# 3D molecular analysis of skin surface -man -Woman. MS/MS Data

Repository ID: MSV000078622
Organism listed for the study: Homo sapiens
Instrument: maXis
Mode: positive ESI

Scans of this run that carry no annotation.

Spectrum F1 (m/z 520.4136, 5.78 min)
184.074: 1000 | 502.329: 736 | 145.107: 491 | 175.154: 462 | 301.914: 444 | 186.014: 434 | 394.962: 415 | 312.987: 406 | 147.091: 377 | 453.129: 377 | 255.210: 368 | 388.131: 368 | 517.321: 368 | 518.276: 359 | 223.131: 349 | 269.195: 349 | 371.098: 349 | 343.202: 340 | 462.919: 340 | 305.882: 330 | 504.254: 330 | 498.982: 321

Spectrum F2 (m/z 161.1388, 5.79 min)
146.086: 1000 | 141.963: 978 | 102.965: 830 | 139.008: 830 | 99.967: 808 | 117.937: 787 | 143.985: 787 | 121.970: 723

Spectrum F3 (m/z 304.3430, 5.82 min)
296.144: 1000 | 302.222: 928 | 179.127: 911 | 252.070: 839 | 229.073: 803 | 287.200: 803 | 302.147: 803 | 264.965: 767 | 266.152: 767 | 177.090: 696 | 212.236: 678 | 280.113: 607 | 302.056: 518 | 170.195: 500

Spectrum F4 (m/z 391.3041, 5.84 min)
388.336: 1000 | 269.247: 611 | 389.341: 554 | 270.252: 349 | 358.674: 314 | 349.185: 309 | 273.107: 286 | 177.130: 269 | 241.150: 269 | 271.251: 269 | 388.229: 269 | 207.121: 251 | 149.018: 246 | 145.844: 240 | 371.255: 240 | 389.096: 234 | 237.061: 229 | 152.153: 217 | 225.163: 211 | 102.967: 206 | 326.265: 206 | 370.201: 194

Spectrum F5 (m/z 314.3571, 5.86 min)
296.296: 1000 | 298.318: 295 | 295.227: 290 | 180.966: 279 | 197.105: 237 | 123.927: 232 | 312.216: 226 | 123.118: 221 | 289.108: 211 | 296.914: 205 | 298.019: 205 | 275.130: 195 | 299.182: 189 | 298.095: 184 | 299.299: 179 | 273.022: 174 | 274.889: 174 | 278.284: 168 | 250.969: 163 | 273.166: 158 | 235.761: 147 | 297.292: 142

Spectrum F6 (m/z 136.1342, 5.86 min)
121.091: 1000 | 123.067: 840 | 136.133: 760 | 122.086: 740 | 134.091: 680 | 114.938: 260

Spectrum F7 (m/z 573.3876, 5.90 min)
313.273: 1000 | 314.271: 283 | 146.879: 242 | 191.093: 213 | 109.030: 204 | 361.668: 200 | 291.192: 196 | 507.928: 196 | 535.305: 196 | 191.054: 188 | 227.206: 188 | 526.507: 188 | 571.321: 188 | 315.275: 179 | 401.286: 179 | 400.835: 175 | 537.272: 167 | 329.254: 162 | 515.336: 162 | 405.426: 158 | 432.853: 158 | 515.155: 154

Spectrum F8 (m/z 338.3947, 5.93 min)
173.950: 1000 | 327.268: 839 | 245.068: 803 | 246.966: 803 | 273.025: 803 | 262.915: 732 | 332.149: 732 | 336.223: 732 | 205.894: 714 | 241.107: 714 | 318.899: 714 | 305.245: 678 | 248.052: 625 | 109.103: 607 | 290.778: 589 | 257.245: 553 | 295.223: 518 | 321.199: 393 | 135.901: 339 | 170.064: 339 | 206.025: 250 | 221.914: 143

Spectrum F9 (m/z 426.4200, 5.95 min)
307.266: 1000 | 278.217: 595 | 291.192: 595 | 212.148: 571 | 343.187: 571 | 390.191: 560 | 298.177: 548 | 308.297: 512 | 154.098: 488 | 357.190: 464 | 109.100: 452 | 185.127: 452 | 397.290: 429 | 369.156: 345 | 402.897: 345 | 423.777: 333 | 247.197: 274 | 294.181: 274 | 338.994: 262 | 394.704: 214 | 95.088: 191

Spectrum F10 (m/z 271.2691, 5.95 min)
217.194: 1000 | 82.951: 909 | 235.210: 873 | 171.138: 855 | 242.911: 800 | 183.137: 727 | 233.177: 727 | 253.221: 709 | 161.018: 691 | 128.954: 600 | 269.090: 600 | 236.207: 582 | 242.044: 527 | 229.934: 491 | 97.968: 454 | 239.912: 400 | 193.194: 309 | 194.227: 91

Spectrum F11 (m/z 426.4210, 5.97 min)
358.153: 1000 | 165.168: 917 | 369.206: 867 | 349.054: 750 | 315.013: 733 | 369.144: 717 | 220.928: 684 | 402.155: 684 | 384.189: 667 | 411.154: 583 | 357.149: 567 | 213.044: 533 | 395.246: 533 | 282.953: 517 | 407.106: 517 | 341.196: 484 | 306.177: 367 | 226.945: 350 | 186.965: 250

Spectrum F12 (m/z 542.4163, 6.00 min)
459.274: 1000 | 469.393: 949 | 493.203: 916 | 472.783: 883 | 331.204: 867 | 353.277: 817 | 523.822: 750 | 211.213: 733 | 323.146: 733 | 498.986: 733 | 539.276: 733 | 531.331: 717 | 297.189: 700 | 333.209: 700 | 516.068: 700 | 520.290: 700 | 527.325: 700 | 394.954: 683 | 133.088: 667 | 355.147: 667 | 223.024: 650 | 271.207: 633

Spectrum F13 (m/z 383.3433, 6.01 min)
147.077: 1000 | 123.085: 606 | 130.050: 500 | 365.256: 500 | 205.059: 442 | 325.163: 414 | 237.224: 385 | 381.220: 385 | 381.297: 385 | 381.255: 317 | 87.929: 289 | 315.007: 279 | 233.132: 269 | 363.999: 192 | 305.262: 144

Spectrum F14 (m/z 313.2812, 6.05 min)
255.105: 1000 | 262.863: 1000 | 106.087: 983 | 296.297: 983 | 271.164: 822 | 199.051: 786 | 196.971: 714 | 222.985: 714 | 251.231: 714 | 295.223: 714 | 311.309: 714 | 91.052: 697 | 283.061: 697 | 296.232: 697 | 296.366: 697 | 285.160: 679 | 151.124: 643 | 305.777: 643 | 125.102: 607 | 253.275: 607 | 311.148: 607 | 135.956: 589

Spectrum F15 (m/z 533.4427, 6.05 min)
219.104: 1000 | 163.194: 980 | 289.849: 980 | 315.003: 940 | 381.658: 940 | 414.453: 940 | 325.144: 920 | 513.364: 880 | 463.253: 860 | 410.892: 840 | 113.096: 820 | 464.148: 820 | 447.118: 800 | 390.179: 760 | 462.170: 760 | 133.086: 740 | 360.866: 740 | 477.114: 700 | 355.293: 680 | 494.334: 680 | 433.213: 660 | 445.121: 660

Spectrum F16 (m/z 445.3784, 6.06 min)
443.329: 1000 | 400.159: 729 | 426.333: 718 | 227.134: 694 | 419.239: 682 | 265.963: 647 | 427.312: 647 | 399.101: 635 | 410.764: 612 | 442.774: 612 | 443.258: 612 | 203.140: 553 | 425.294: 553 | 431.244: 553 | 416.908: 529 | 168.909: 517 | 251.167: 506 | 347.113: 506 | 366.718: 506 | 112.116: 482 | 367.099: 482 | 373.216: 482

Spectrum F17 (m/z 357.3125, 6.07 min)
263.232: 1000 | 279.214: 1000 | 148.957: 981 | 332.305: 981 | 170.181: 962 | 139.041: 904 | 163.050: 846 | 338.362: 846 | 296.284: 827 | 298.276: 827 | 293.182: 808 | 225.124: 788 | 317.994: 788 | 229.028: 769 | 338.328: 769 | 226.934: 750 | 355.149: 673 | 350.346: 654 | 323.221: 635 | 339.284: 615 | 312.293: 577 | 334.103: 558

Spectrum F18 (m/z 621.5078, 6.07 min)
567.347: 1000 | 163.118: 953 | 125.002: 906 | 253.133: 828 | 436.229: 766 | 283.168: 734 | 133.086: 703 | 467.382: 641 | 365.131: 625 | 407.203: 625 | 221.141: 609 | 394.009: 609 | 442.829: 609 | 243.008: 594 | 619.478: 594 | 459.279: 578 | 581.112: 578 | 252.800: 562 | 497.813: 562 | 232.133: 547 | 439.298: 547 | 225.931: 531

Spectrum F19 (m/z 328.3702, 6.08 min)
310.310: 1000 | 311.314: 836 | 280.300: 307 | 157.052: 269 | 313.180: 223 | 311.117: 219 | 269.283: 210 | 293.305: 193 | 262.867: 189 | 137.128: 185 | 201.863: 185 | 306.961: 181 | 268.262: 172 | 165.081: 151 | 249.087: 151 | 258.991: 147 | 285.281: 139 | 326.326: 139 | 222.068: 134 | 309.207: 122 | 239.238: 113 | 324.284: 109

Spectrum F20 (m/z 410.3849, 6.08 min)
291.281: 1000 | 349.679: 1000 | 134.914: 889 | 213.184: 852 | 375.299: 852 | 365.222: 815 | 277.147: 796 | 381.289: 796 | 132.105: 741 | 314.135: 722 | 274.015: 704 | 120.119: 667 | 366.863: 667 | 408.324: 667 | 175.146: 630 | 405.165: 630 | 345.181: 611 | 382.931: 611 | 393.318: 611 | 323.224: 574 | 386.697: 574 | 208.110: 556

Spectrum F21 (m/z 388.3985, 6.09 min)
132.101: 1000 | 306.178: 635 | 284.264: 600 | 100.132: 576 | 211.074: 553 | 371.370: 553 | 189.942: 541 | 228.952: 506 | 149.021: 494 | 286.947: 482 | 286.169: 471 | 372.037: 471 | 386.281: 471 | 283.265: 447 | 288.946: 423 | 341.288: 423 | 325.981: 412 | 369.207: 388 | 192.035: 376 | 233.041: 365 | 349.170: 318 | 330.238: 294

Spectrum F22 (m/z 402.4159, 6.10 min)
283.259: 1000 | 339.083: 500 | 97.107: 474 | 129.052: 421 | 225.988: 421 | 297.007: 421 | 357.179: 412 | 386.389: 403 | 165.089: 395 | 167.915: 395 | 323.092: 395 | 156.897: 386 | 318.172: 386 | 284.274: 368 | 371.174: 360 | 391.187: 351 | 384.311: 342 | 338.954: 333 | 384.264: 316 | 96.133: 281 | 167.109: 272 | 246.838: 272

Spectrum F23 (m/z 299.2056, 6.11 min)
257.246: 1000 | 133.883: 616 | 85.900: 535 | 236.174: 525 | 281.183: 525 | 253.256: 485 | 164.981: 424 | 267.068: 424 | 238.249: 404 | 155.138: 394 | 137.128: 384 | 153.982: 374 | 258.249: 374 | 239.237: 364 | 208.056: 333 | 101.062: 303 | 185.152: 303 | 258.060: 273 | 133.019: 232 | 135.081: 232 | 239.134: 212 | 297.254: 202

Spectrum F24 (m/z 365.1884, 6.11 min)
330.028: 1000 | 365.192: 928 | 361.755: 910 | 303.978: 837 | 306.812: 837 | 299.161: 800 | 91.056: 782 | 273.160: 782 | 323.192: 764 | 196.971: 728 | 234.861: 637 | 363.166: 637 | 226.955: 509 | 318.932: 509 | 337.100: 509 | 251.054: 491 | 357.003: 455 | 91.998: 255 | 322.106: 182

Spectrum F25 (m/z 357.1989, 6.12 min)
338.352: 1000 | 299.159: 798 | 313.198: 525 | 357.198: 485 | 133.083: 475 | 243.023: 465 | 107.076: 454 | 295.189: 454 | 342.326: 424 | 196.051: 414 | 355.170: 414 | 315.177: 404 | 341.270: 384 | 314.054: 374 | 167.058: 364 | 186.873: 353 | 333.144: 353 | 253.950: 333 | 296.294: 333 | 341.307: 313 | 314.188: 293 | 341.093: 283

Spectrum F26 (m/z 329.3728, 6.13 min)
310.316: 1000 | 286.277: 433 | 311.312: 408 | 327.215: 400 | 279.081: 392 | 289.153: 367 | 310.195: 308 | 119.083: 275 | 327.143: 267 | 228.980: 258 | 313.177: 258 | 327.107: 258 | 326.902: 150 | 259.937: 50

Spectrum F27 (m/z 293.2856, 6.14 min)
160.134: 1000 | 273.214: 580 | 224.027: 462 | 204.874: 437 | 207.136: 395 | 93.070: 353 | 275.140: 353 | 151.913: 344 | 161.140: 336 | 291.146: 319 | 291.251: 311 | 206.083: 294 | 220.976: 294 | 160.188: 260 | 225.910: 227 | 285.057: 219 | 140.108: 118 | 161.932: 118

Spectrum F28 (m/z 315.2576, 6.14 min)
239.057: 1000 | 301.994: 965 | 240.240: 879 | 304.068: 862 | 229.233: 776 | 190.865: 758 | 130.846: 724 | 269.006: 707 | 300.194: 707 | 313.182: 707 | 239.242: 672 | 150.968: 638 | 303.008: 638 | 312.319: 638 | 313.272: 603 | 257.179: 586 | 165.089: 569 | 229.070: 569 | 299.254: 569 | 202.058: 310 | 247.004: 293 | 302.751: 155

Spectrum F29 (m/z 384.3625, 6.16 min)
368.230: 1000 | 302.973: 893 | 352.353: 857 | 345.773: 804 | 290.010: 768 | 295.193: 768 | 310.073: 732 | 105.914: 679 | 271.093: 625 | 369.223: 607 | 321.307: 554 | 366.700: 536 | 323.240: 464 | 338.311: 464 | 189.989: 429 | 381.357: 429 | 358.878: 357 | 329.122: 197

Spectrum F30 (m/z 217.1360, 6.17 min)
176.966: 1000 | 186.993: 714 | 178.159: 643 | 199.128: 595 | 186.036: 333 | 210.763: 309

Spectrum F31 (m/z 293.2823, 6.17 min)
160.134: 1000 | 161.136: 946 | 158.118: 424 | 230.953: 402 | 235.249: 391 | 208.958: 348 | 209.114: 337 | 102.091: 326 | 179.138: 326 | 235.163: 326 | 291.115: 250 | 112.099: 174

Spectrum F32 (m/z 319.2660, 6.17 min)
317.208: 1000 | 317.095: 278 | 239.254: 256 | 278.936: 250 | 304.214: 228 | 151.147: 222 | 228.980: 211 | 239.233: 211 | 232.058: 172 | 317.120: 167 | 252.886: 122 | 200.086: 72 | 161.102: 56

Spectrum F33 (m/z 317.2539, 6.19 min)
315.228: 1000 | 237.074: 352 | 131.001: 317 | 232.768: 304 | 278.265: 290 | 315.071: 290 | 259.161: 276 | 274.979: 276 | 214.042: 262 | 192.071: 207 | 272.195: 200 | 298.244: 166

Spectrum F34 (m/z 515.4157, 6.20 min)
513.325: 1000 | 283.276: 918 | 285.998: 853 | 481.171: 803 | 247.170: 787 | 305.935: 787 | 491.200: 771 | 163.111: 754 | 504.684: 754 | 201.149: 721 | 220.917: 721 | 344.247: 721 | 402.236: 721 | 504.760: 705 | 173.074: 639 | 255.195: 639 | 277.068: 639 | 497.305: 639 | 504.300: 639 | 221.112: 590 | 513.265: 590 | 231.038: 574

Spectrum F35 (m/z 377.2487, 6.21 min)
297.241: 1000 | 298.237: 132 | 339.281: 132 | 375.080: 126 | 321.824: 123 | 317.208: 120 | 375.251: 117 | 262.197: 114 | 299.251: 114 | 375.342: 114 | 287.275: 110 | 330.234: 110 | 357.164: 107 | 377.245: 98 | 238.212: 95 | 275.173: 95 | 335.199: 95 | 245.069: 82 | 355.189: 82 | 302.910: 73 | 345.906: 66 | 299.161: 63

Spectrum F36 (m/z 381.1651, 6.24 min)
151.088: 1000 | 155.033: 904 | 379.216: 827 | 339.838: 750 | 279.068: 711 | 298.257: 711 | 319.935: 711 | 319.358: 692 | 135.002: 673 | 171.136: 634 | 340.946: 615 | 350.178: 615 | 209.099: 519 | 363.270: 500 | 375.072: 423 | 340.770: 346 | 338.405: 288

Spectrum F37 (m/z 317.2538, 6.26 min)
315.224: 1000 | 198.113: 438 | 105.074: 423 | 105.035: 392 | 227.060: 377 | 197.111: 315 | 236.896: 300 | 272.151: 300 | 315.102: 300 | 279.118: 269 | 111.118: 262 | 229.025: 231 | 189.071: 223 | 230.886: 115 | 126.949: 46

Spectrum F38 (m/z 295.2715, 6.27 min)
293.243: 1000 | 160.136: 686 | 278.214: 318 | 277.218: 292 | 235.997: 219 | 207.141: 208 | 276.131: 190 | 255.236: 172 | 278.258: 168 | 117.959: 164 | 265.052: 161 | 159.972: 150 | 261.228: 142 | 276.971: 142 | 109.101: 139 | 135.118: 139 | 257.239: 135 | 137.065: 131 | 137.098: 131 | 212.867: 124 | 267.087: 117 | 293.295: 117

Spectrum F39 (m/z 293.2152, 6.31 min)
160.134: 1000 | 151.036: 285 | 202.891: 222 | 227.951: 217 | 229.067: 217 | 274.223: 213 | 235.062: 208 | 250.147: 193 | 277.220: 188 | 125.907: 155 | 157.101: 155 | 241.113: 150 | 274.253: 130 | 273.226: 101

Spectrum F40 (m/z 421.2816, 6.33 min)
341.266: 1000 | 342.277: 430 | 341.126: 237 | 395.211: 190 | 299.891: 186 | 419.264: 186 | 121.071: 172 | 297.168: 168 | 418.388: 161 | 167.037: 158 | 375.291: 154 | 153.023: 140 | 238.983: 136 | 240.058: 136 | 124.997: 133 | 289.169: 125 | 266.103: 122 | 418.221: 118 | 377.221: 115 | 98.998: 108 | 342.373: 97 | 343.282: 97

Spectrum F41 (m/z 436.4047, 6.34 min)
371.159: 1000 | 261.176: 887 | 221.103: 718 | 283.054: 704 | 365.838: 704 | 279.228: 690 | 144.095: 662 | 373.117: 662 | 227.194: 648 | 421.230: 648 | 320.187: 620 | 291.227: 591 | 434.274: 591 | 243.157: 549 | 393.184: 549 | 215.138: 535 | 337.169: 535 | 366.135: 507 | 399.236: 507 | 275.166: 479 | 352.188: 479 | 347.220: 465

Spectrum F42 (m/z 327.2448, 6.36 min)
285.279: 1000 | 223.979: 419 | 236.887: 371 | 303.288: 363 | 267.178: 331 | 165.130: 323 | 309.199: 298 | 273.160: 290 | 253.975: 250 | 265.253: 226 | 239.734: 177

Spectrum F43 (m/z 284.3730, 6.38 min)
172.991: 1000 | 239.158: 1000 | 222.118: 860 | 103.080: 842 | 243.234: 772 | 278.755: 754 | 237.178: 737 | 243.144: 684 | 203.097: 667 | 223.131: 649 | 195.984: 579 | 282.204: 474 | 248.243: 456 | 233.904: 351 | 200.793: 88

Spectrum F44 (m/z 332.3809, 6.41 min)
197.905: 1000 | 226.176: 952 | 133.166: 775 | 302.228: 775 | 97.105: 759 | 161.203: 662 | 293.199: 646 | 298.101: 646 | 239.235: 613 | 240.273: 597 | 294.239: 597 | 295.284: 597 | 316.219: 581 | 110.945: 565 | 287.162: 565 | 313.173: 500 | 330.201: 500 | 330.128: 484 | 260.883: 371 | 330.295: 371

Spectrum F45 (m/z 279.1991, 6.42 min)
149.024: 1000 | 84.975: 274 | 141.993: 269 | 123.118: 239 | 215.003: 239 | 247.247: 224 | 150.035: 189 | 92.866: 179 | 217.915: 164 | 233.074: 159 | 121.032: 154 | 237.137: 134 | 238.859: 85

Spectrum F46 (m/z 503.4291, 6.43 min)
424.678: 1000 | 349.239: 981 | 422.147: 981 | 351.896: 961 | 367.167: 904 | 215.850: 846 | 296.198: 846 | 501.374: 846 | 245.136: 827 | 159.110: 807 | 479.132: 807 | 277.013: 789 | 368.182: 789 | 441.121: 789 | 355.120: 769 | 369.176: 731 | 419.173: 731 | 313.271: 711 | 425.182: 711 | 449.792: 711 | 424.174: 692 | 115.074: 673

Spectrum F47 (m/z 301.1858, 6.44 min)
209.199: 1000 | 94.086: 941 | 222.127: 941 | 211.059: 902 | 187.149: 883 | 294.068: 883 | 294.139: 883 | 217.998: 824 | 295.120: 824 | 121.095: 784 | 299.146: 784 | 164.965: 764 | 245.089: 745 | 281.072: 726 | 283.284: 706 | 158.939: 686 | 193.100: 686 | 151.812: 627 | 169.191: 608 | 260.173: 608 | 217.208: 549 | 258.209: 549

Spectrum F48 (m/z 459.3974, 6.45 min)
211.828: 1000 | 392.004: 857 | 373.165: 839 | 333.146: 803 | 421.244: 786 | 372.159: 768 | 457.296: 732 | 369.878: 714 | 419.796: 714 | 430.945: 714 | 436.136: 714 | 332.116: 696 | 416.151: 679 | 363.296: 661 | 408.141: 625 | 435.144: 625 | 435.422: 625 | 136.920: 607 | 401.045: 607 | 392.887: 589 | 424.354: 589 | 333.088: 554

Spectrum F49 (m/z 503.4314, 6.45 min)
483.361: 1000 | 187.152: 959 | 279.047: 918 | 349.228: 918 | 422.172: 898 | 313.278: 877 | 497.230: 877 | 245.137: 857 | 395.277: 837 | 371.169: 816 | 501.111: 816 | 245.071: 796 | 337.782: 796 | 429.060: 796 | 295.188: 755 | 193.086: 735 | 265.158: 735 | 372.178: 714 | 424.358: 714 | 223.041: 694 | 234.924: 694 | 370.901: 673

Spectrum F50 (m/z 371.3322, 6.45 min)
301.138: 1000 | 369.185: 919 | 95.086: 823 | 353.076: 823 | 194.937: 726 | 286.825: 726 | 116.970: 661 | 284.270: 661 | 143.086: 645 | 295.841: 645 | 337.314: 645 | 331.268: 613 | 302.158: 597 | 326.300: 581 | 369.363: 581 | 307.114: 548 | 299.277: 532 | 239.037: 516 | 331.920: 484 | 332.137: 484 | 337.405: 226

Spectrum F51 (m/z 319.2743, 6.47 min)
317.127: 1000 | 317.229: 829 | 265.898: 645 | 244.974: 566 | 317.205: 553 | 246.072: 500 | 317.082: 500 | 229.054: 461

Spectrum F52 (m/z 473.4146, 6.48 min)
451.144: 1000 | 354.225: 983 | 471.774: 950 | 349.169: 883 | 301.139: 833 | 452.307: 833 | 456.842: 783 | 214.050: 766 | 435.223: 733 | 263.225: 716 | 365.267: 716 | 449.232: 716 | 127.151: 700 | 255.181: 700 | 273.156: 700 | 381.242: 700 | 270.970: 683 | 315.225: 683 | 343.150: 666 | 389.959: 666 | 427.854: 666 | 189.071: 633

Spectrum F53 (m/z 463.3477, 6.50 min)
461.250: 1000 | 440.146: 988 | 124.087: 820 | 233.074: 615 | 125.100: 579 | 308.962: 579 | 256.209: 566 | 422.181: 554 | 396.438: 542 | 183.108: 518 | 398.060: 518 | 358.198: 506 | 333.191: 494 | 422.909: 494 | 196.893: 482 | 460.802: 470 | 399.112: 458 | 402.179: 458 | 390.120: 446 | 418.982: 446 | 135.004: 434 | 271.203: 422

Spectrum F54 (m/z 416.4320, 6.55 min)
283.260: 1000 | 297.280: 848 | 283.288: 634 | 136.058: 342 | 216.904: 342 | 95.061: 329 | 410.248: 317 | 284.288: 305 | 364.196: 274 | 414.388: 268 | 257.756: 262 | 281.990: 250 | 374.170: 244 | 384.033: 244 | 246.878: 226 | 284.263: 226 | 368.916: 226 | 358.048: 220 | 382.129: 189 | 379.163: 183 | 384.681: 171 | 396.347: 159

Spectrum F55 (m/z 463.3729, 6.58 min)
373.093: 1000 | 125.060: 981 | 263.125: 905 | 448.398: 867 | 431.253: 849 | 361.240: 792 | 443.285: 792 | 380.202: 755 | 427.348: 755 | 374.725: 717 | 297.137: 622 | 445.311: 622 | 314.082: 604 | 337.172: 604 | 391.001: 604 | 405.314: 585 | 369.210: 566 | 307.969: 547 | 461.285: 547 | 378.915: 472 | 460.409: 453 | 355.252: 377

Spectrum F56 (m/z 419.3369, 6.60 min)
417.376: 1000 | 284.266: 972 | 400.059: 900 | 339.196: 814 | 271.161: 772 | 346.039: 743 | 393.895: 729 | 391.190: 672 | 155.989: 657 | 416.379: 629 | 297.281: 586 | 392.005: 572 | 332.937: 557 | 171.060: 543 | 400.242: 543 | 419.332: 529 | 275.070: 515 | 370.377: 515 | 126.983: 500 | 105.078: 472 | 290.911: 458 | 151.095: 443

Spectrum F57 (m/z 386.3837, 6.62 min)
342.248: 1000 | 303.180: 875 | 246.181: 688 | 107.069: 672 | 188.027: 609 | 126.949: 578 | 226.960: 578 | 334.012: 531 | 255.264: 500 | 263.115: 485 | 179.033: 469 | 326.304: 453 | 153.053: 422 | 250.109: 406 | 255.121: 406 | 331.174: 406 | 235.239: 359 | 329.200: 234 | 323.213: 172 | 382.790: 94

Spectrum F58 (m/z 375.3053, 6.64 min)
203.060: 1000 | 357.009: 906 | 373.355: 887 | 176.968: 849 | 212.826: 849 | 372.344: 849 | 243.265: 736 | 324.151: 679 | 340.237: 679 | 205.115: 661 | 373.158: 642 | 143.985: 604 | 267.207: 604 | 288.929: 604 | 266.846: 566 | 270.921: 528 | 315.194: 491 | 149.062: 472 | 303.169: 377 | 204.779: 340 | 318.271: 264 | 175.151: 151

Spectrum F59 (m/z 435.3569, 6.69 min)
402.266: 1000 | 410.251: 960 | 325.790: 560 | 210.115: 530 | 402.763: 510 | 351.193: 500 | 403.272: 490 | 433.320: 480 | 433.768: 480 | 213.221: 470 | 232.136: 470 | 433.258: 460 | 425.712: 450 | 160.958: 440 | 425.306: 430 | 189.035: 420 | 189.125: 410 | 265.081: 400 | 420.367: 390 | 335.191: 380 | 209.110: 360 | 427.237: 350

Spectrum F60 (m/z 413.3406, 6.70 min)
320.985: 1000 | 318.192: 953 | 288.695: 907 | 210.118: 875 | 144.073: 828 | 307.180: 828 | 372.997: 828 | 309.280: 797 | 318.700: 797 | 402.286: 782 | 310.288: 766 | 329.689: 750 | 329.182: 719 | 372.155: 703 | 374.851: 703 | 411.352: 703 | 177.108: 656 | 381.751: 656 | 232.133: 641 | 375.202: 641 | 266.167: 625 | 318.967: 625

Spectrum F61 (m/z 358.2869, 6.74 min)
283.291: 1000 | 301.988: 924 | 316.165: 849 | 169.204: 830 | 355.730: 811 | 356.719: 793 | 238.109: 774 | 312.911: 774 | 338.338: 774 | 328.362: 755 | 341.217: 717 | 95.086: 604 | 298.190: 604 | 355.281: 604 | 356.308: 604 | 341.316: 566 | 356.234: 415 | 356.430: 302

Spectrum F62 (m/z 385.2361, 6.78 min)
341.227: 1000 | 361.238: 978 | 88.041: 915 | 326.705: 915 | 372.208: 915 | 342.221: 829 | 253.777: 809 | 172.198: 745 | 295.215: 745 | 360.233: 702 | 253.074: 617 | 329.256: 532 | 345.204: 447 | 382.037: 447 | 366.198: 340 | 327.760: 298 | 269.102: 213

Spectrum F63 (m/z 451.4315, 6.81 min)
133.085: 1000 | 283.173: 825 | 385.182: 553 | 195.120: 441 | 177.108: 404 | 257.250: 383 | 407.333: 362 | 386.182: 351 | 425.895: 340 | 406.309: 309 | 127.148: 271 | 275.283: 271 | 319.285: 255 | 443.018: 245 | 315.188: 239 | 221.138: 229 | 449.203: 229 | 169.198: 218 | 334.956: 218 | 209.947: 207 | 301.293: 207 | 403.446: 207
